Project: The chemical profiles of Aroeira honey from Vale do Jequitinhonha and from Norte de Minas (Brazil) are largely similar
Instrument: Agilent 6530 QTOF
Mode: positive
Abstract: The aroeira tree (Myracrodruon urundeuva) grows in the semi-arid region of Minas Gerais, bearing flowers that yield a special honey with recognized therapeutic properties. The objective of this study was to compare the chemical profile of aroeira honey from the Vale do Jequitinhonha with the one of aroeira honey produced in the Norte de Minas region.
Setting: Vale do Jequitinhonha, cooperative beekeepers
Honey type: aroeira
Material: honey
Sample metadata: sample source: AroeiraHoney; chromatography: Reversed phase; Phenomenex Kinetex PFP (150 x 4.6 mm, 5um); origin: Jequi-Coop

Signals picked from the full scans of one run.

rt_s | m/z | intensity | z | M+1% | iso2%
685 | 278.064 | 1.0e3 | - | - | -
685 | 369.106 | 9.6e2 | - | - | -
685 | 331.106 | 3.3e3 | 1 | 32 | -
685 | 367.141 | 2.3e3 | - | - | -
685 | 309.120 | 1.3e3 | - | - | -
685 | 311.143 | 1.1e3 | - | - | -
685 | 441.297 | 1.0e3 | - | - | -
685 | 237.109 | 1.0e3 | - | - | -
685 | 209.115 | 1.0e3 | - | - | -
685 | 345.116 | 9.3e2 | - | - | -
686 | 315.156 | 2.6e3 | - | - | -
686 | 265.096 | 2.0e3 | - | - | -
686 | 151.075 | 1.2e3 | - | - | -
686 | 133.100 | 1.0e3 | - | - | -
686 | 488.271 | 1.5e3 | - | - | -
686 | 349.182 | 1.1e3 | - | - | -
686 | 382.152 | 9.1e2 | - | - | -
686 | 281.040 | 8.8e2 | - | - | -
687 | 265.100 | 2.5e3 | - | - | -
687 | 401.160 | 1.8e3 | - | - | -
687 | 287.146 | 1.1e3 | - | - | -
687 | 100.956 | 2.2e3 | - | - | -
687 | 174.089 | 1.1e3 | - | - | -
687 | 361.099 | 9.0e2 | - | - | -
688 | 139.074 | 8.9e2 | - | - | -
688 | 109.071 | 1.2e3 | - | - | -
688 | 309.087 | 1.0e3 | - | - | -
688 | 317.192 | 1.0e3 | - | - | -
688 | 270.088 | 8.8e2 | - | - | -
689 | 144.043 | 2.3e3 | - | - | -
689 | 230.012 | 1.3e3 | - | - | -
689 | 217.107 | 1.1e3 | - | - | -
689 | 395.202 | 1.2e3 | - | - | -
689 | 162.112 | 9.7e2 | - | - | -
689 | 165.056 | 9.3e2 | - | - | -
690 | 120.080 | 1.7e3 | - | - | -
690 | 350.100 | 1.1e3 | - | - | -
690 | 163.074 | 2.2e3 | - | - | -
690 | 155.107 | 1.2e3 | - | - | -
690 | 305.158 | 1.0e3 | - | - | -
